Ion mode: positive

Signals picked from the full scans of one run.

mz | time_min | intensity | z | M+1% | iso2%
297.080 | 0.22 | 2.5e1 | - | - | -
147.948 | 0.29 | 2.7e1 | - | - | -
139.989 | 0.32 | 5.6e1 | - | - | -
182.965 | 0.34 | 2.2e1 | - | - | -
147.954 | 0.43 | 2.3e1 | - | - | -
186.974 | 0.44 | 7.9e1 | - | - | -
114.962 | 0.44 | 3.8e1 | - | - | -
297.082 | 0.53 | 2.7e1 | - | - | -
147.951 | 0.53 | 2.4e1 | - | - | -
186.970 | 0.54 | 7.8e1 | - | - | -
137.965 | 0.60 | 2.3e1 | - | - | -
154.968 | 0.63 | 3.1e1 | - | - | -
125.966 | 0.65 | 2.1e1 | - | - | -
110.004 | 0.71 | 6.5e2 | - | - | -
198.939 | 0.71 | 4.8e2 | 1 | 17 | -
182.962 | 0.71 | 3.1e2 | - | - | -
214.917 | 0.71 | 2.5e2 | - | - | -
223.989 | 0.71 | 2.3e2 | - | - | -
146.164 | 0.71 | 2.0e2 | - | - | -
112.008 | 0.71 | 2.0e2 | - | - | -
125.987 | 0.71 | 2.0e2 | - | - | -
111.011 | 0.71 | 1.9e2 | - | - | -
183.964 | 0.71 | 9.2e1 | - | - | -
572.837 | 0.71 | 9.0e1 | - | - | -
426.903 | 0.71 | 8.6e1 | - | - | -
400.905 | 0.71 | 6.9e1 | - | - | -
382.930 | 0.71 | 6.7e1 | - | - | -
151.036 | 0.71 | 6.3e1 | - | - | -
558.855 | 0.71 | 5.8e1 | - | - | -
656.856 | 0.71 | 5.6e1 | - | - | -
399.906 | 0.71 | 5.4e1 | - | - | -
127.025 | 0.71 | 2.3e1 | - | - | -
131.128 | 0.73 | 2.6e2 | - | - | -
328.898 | 0.73 | 1.4e2 | - | - | -
128.021 | 0.73 | 9.7e1 | - | - | -
129.140 | 0.73 | 2.5e1 | - | - | -
114.103 | 0.75 | 1.7e2 | - | - | -
122.924 | 0.78 | 6.5e2 | - | - | -
544.732 | 0.78 | 4.6e2 | - | - | -
251.030 | 0.82 | 9.1e2 | - | - | -
174.896 | 0.83 | 1.7e2 | - | - | -
104.105 | 0.85 | 3.5e2 | - | - | -
236.019 | 0.92 | 3.6e2 | - | - | -
342.132 | 0.92 | 3.6e2 | - | - | -
343.121 | 0.92 | 2.5e2 | - | - | -
197.067 | 0.92 | 1.9e2 | - | - | -
117.074 | 0.92 | 8.6e1 | - | - | -
396.056 | 0.94 | 7.1e2 | - | - | -
116.069 | 0.94 | 3.7e2 | - | - | -
244.092 | 0.94 | 1.3e2 | - | - | -
543.125 | 0.94 | 1.3e2 | - | - | -
212.059 | 0.94 | 1.1e2 | - | - | -
614.102 | 0.94 | 5.5e1 | - | - | -
176.116 | 0.94 | 3.9e1 | - | - | -
381.077 | 0.95 | 1.2e3 | 1 | 15 | 12
263.015 | 0.95 | 4.4e2 | - | - | -
515.970 | 0.95 | 1.8e2 | - | - | -
130.050 | 0.95 | 1.0e2 | - | - | -
482.024 | 0.95 | 3.4e1 | - | - | -
175.118 | 0.97 | 3.4e2 | - | - | -
513.971 | 0.97 | 2.4e2 | - | - | -
131.128 | 0.97 | 3.2e1 | - | - | -
118.086 | 0.99 | 7.9e1 | - | - | -
104.110 | 0.99 | 3.0e1 | - | - | -
265.017 | 1.05 | 3.3e1 | - | - | -
493.977 | 1.09 | 2.9e1 | - | - | -
297.089 | 1.12 | 2.2e1 | - | - | -
145.955 | 1.14 | 4.9e1 | - | - | -
497.015 | 1.14 | 2.3e1 | - | - | -
309.099 | 1.19 | 2.7e1 | - | - | -
115.964 | 1.21 | 2.2e1 | - | - | -
195.931 | 1.22 | 2.8e1 | - | - | -
186.979 | 1.22 | 2.5e1 | - | - | -
250.016 | 1.26 | 7.1e1 | - | - | -
212.059 | 1.28 | 1.7e2 | - | - | -
250.013 | 1.28 | 1.5e2 | - | - | -
118.086 | 1.28 | 8.1e1 | - | - | -
277.031 | 1.31 | 1.6e2 | - | - | -
141.962 | 1.33 | 3.6e1 | - | - | -
297.089 | 1.33 | 2.4e1 | - | - | -
145.957 | 1.34 | 5.6e1 | - | - | -
184.988 | 1.36 | 5.0e1 | - | - | -
195.933 | 1.36 | 2.5e1 | - | - | -
297.082 | 1.41 | 2.4e1 | - | - | -
150.060 | 1.41 | 2.3e1 | - | - | -
157.975 | 1.43 | 1.2e2 | - | - | -
309.095 | 1.45 | 1.2e2 | - | - | -
310.087 | 1.45 | 6.1e1 | - | - | -
308.088 | 1.46 | 7.8e2 | - | - | -
179.049 | 1.46 | 4.5e1 | - | - | -
664.121 | 1.53 | 2.2e1 | - | - | -
146.064 | 1.56 | 5.2e1 | - | - | -
732.038 | 1.56 | 3.1e1 | - | - | -
700.020 | 1.56 | 3.0e1 | - | - | -
251.969 | 1.56 | 2.7e1 | - | - | -
145.052 | 1.56 | 2.6e1 | - | - | -
972.971 | 1.56 | 2.5e1 | - | - | -
702.025 | 1.56 | 2.4e1 | - | - | -
396.055 | 1.58 | 9.7e1 | - | - | -
968.977 | 1.58 | 7.6e1 | - | - | -
497.971 | 1.58 | 6.7e1 | - | - | -
933.027 | 1.58 | 6.4e1 | - | - | -
532.979 | 1.58 | 2.3e1 | - | - | -
493.974 | 1.60 | 3.8e2 | - | - | -
196.047 | 1.60 | 3.3e2 | 1 | 13 | 11
358.098 | 1.60 | 2.8e2 | 1 | 15 | 16
495.971 | 1.60 | 2.4e2 | - | - | -
411.010 | 1.60 | 8.8e1 | 1 | 29 | -
931.025 | 1.60 | 8.7e1 | - | - | -
476.011 | 1.60 | 8.3e1 | 1 | 22 | -
970.973 | 1.60 | 5.8e1 | - | - | -
414.019 | 1.60 | 4.5e1 | - | - | -
467.972 | 1.60 | 4.0e1 | - | - | -
438.058 | 1.60 | 3.8e1 | - | - | -
147.073 | 1.60 | 3.1e1 | - | - | -
253.962 | 1.60 | 2.4e1 | - | - | -
591.949 | 1.60 | 2.2e1 | - | - | -
178.036 | 1.62 | 5.7e1 | - | - | -
491.973 | 1.62 | 4.6e1 | - | - | -
928.012 | 1.62 | 3.5e1 | - | - | -
130.049 | 1.67 | 1.6e2 | - | - | -
145.953 | 1.68 | 8.5e1 | - | - | -
254.994 | 1.68 | 7.0e1 | - | - | -
231.975 | 1.68 | 5.9e1 | - | - | -
213.965 | 1.70 | 8.6e1 | - | - | -
143.960 | 1.72 | 1.8e2 | - | - | -
184.985 | 1.72 | 7.9e1 | - | - | -
145.955 | 1.73 | 8.6e1 | - | - | -
101.965 | 1.73 | 6.1e1 | - | - | -
114.960 | 1.77 | 2.8e1 | - | - | -
117.961 | 1.79 | 2.9e1 | - | - | -
332.134 | 1.80 | 1.7e2 | - | - | -
158.960 | 1.80 | 5.4e1 | - | - | -
333.132 | 1.80 | 3.2e1 | - | - | -
142.991 | 1.80 | 3.0e1 | - | - | -
408.103 | 1.80 | 2.5e1 | - | - | -
182.081 | 1.85 | 1.5e2 | - | - | -
484.116 | 1.85 | 9.0e1 | - | - | -
614.169 | 1.85 | 5.8e1 | - | - | -
538.129 | 1.85 | 2.4e1 | - | - | -
307.077 | 1.87 | 4.8e2 | 2 | 33 | -
613.158 | 1.87 | 2.1e2 | 1 | 29 | 17
175.115 | 1.87 | 2.9e1 | - | - | -
154.967 | 1.87 | 2.4e1 | - | - | -
538.134 | 1.87 | 2.3e1 | - | - | -
308.086 | 1.89 | 9.4e1 | - | - | -
507.988 | 1.89 | 4.9e1 | - | - | -
158.963 | 1.92 | 4.6e1 | - | - | -
132.101 | 1.94 | 1.8e2 | - | - | -
121.065 | 1.96 | 8.8e1 | - | - | -
509.980 | 1.97 | 9.2e1 | - | - | -
372.114 | 1.97 | 8.0e1 | - | - | -
210.062 | 1.97 | 7.9e1 | - | - | -
508.991 | 1.97 | 3.7e1 | - | - | -
192.051 | 1.99 | 6.7e1 | - | - | -
160.081 | 1.99 | 3.9e1 | - | - | -
132.101 | 2.02 | 1.8e2 | - | - | -
138.979 | 2.02 | 2.7e1 | - | - | -
139.989 | 2.04 | 3.6e1 | - | - | -
137.963 | 2.04 | 2.3e1 | - | - | -
113.963 | 2.06 | 2.3e1 | - | - | -
140.995 | 2.09 | 7.2e1 | - | - | -
195.931 | 2.09 | 2.4e1 | - | - | -
154.965 | 2.13 | 2.8e1 | - | - | -
262.972 | 2.13 | 2.6e1 | - | - | -
141.960 | 2.21 | 4.1e1 | - | - | -
154.968 | 2.21 | 3.0e1 | - | - | -
158.964 | 2.23 | 5.3e1 | - | - | -
125.964 | 2.26 | 2.2e1 | - | - | -
538.128 | 2.28 | 3.0e2 | 1 | 28 | 16
137.965 | 2.30 | 2.9e1 | - | - | -
146.064 | 2.35 | 1.7e2 | - | - | -
247.987 | 2.35 | 5.4e1 | - | - | -
133.975 | 2.35 | 2.8e1 | - | - | -
522.010 | 2.36 | 4.8e1 | - | - | -
209.046 | 2.38 | 7.1e1 | - | - | -
210.075 | 2.40 | 1.9e2 | - | - | -
184.986 | 2.43 | 6.7e1 | - | - | -
385.104 | 2.45 | 3.4e1 | - | - | -
140.955 | 2.48 | 3.6e1 | - | - | -
489.128 | 2.50 | 4.7e1 | - | - | -
137.964 | 2.52 | 2.7e1 | - | - | -
120.079 | 2.53 | 3.6e2 | - | - | -
167.090 | 2.53 | 9.9e1 | - | - | -
166.086 | 2.55 | 2.4e2 | - | - | -
139.986 | 2.55 | 3.5e1 | - | - | -
186.956 | 2.62 | 3.4e1 | - | - | -
220.118 | 2.67 | 7.5e1 | - | - | -
158.961 | 2.69 | 6.4e1 | - | - | -
154.970 | 2.69 | 2.9e1 | - | - | -
114.963 | 2.69 | 2.3e1 | - | - | -
140.951 | 2.70 | 3.2e1 | - | - | -
117.960 | 2.72 | 6.8e1 | - | - | -
125.024 | 2.72 | 5.7e1 | - | - | -
137.966 | 2.74 | 2.8e1 | - | - | -
141.959 | 2.82 | 4.5e1 | - | - | -
139.991 | 2.86 | 2.8e1 | - | - | -
158.961 | 2.89 | 6.5e1 | - | - | -
154.966 | 2.89 | 3.6e1 | - | - | -
310.160 | 2.93 | 3.2e1 | - | - | -
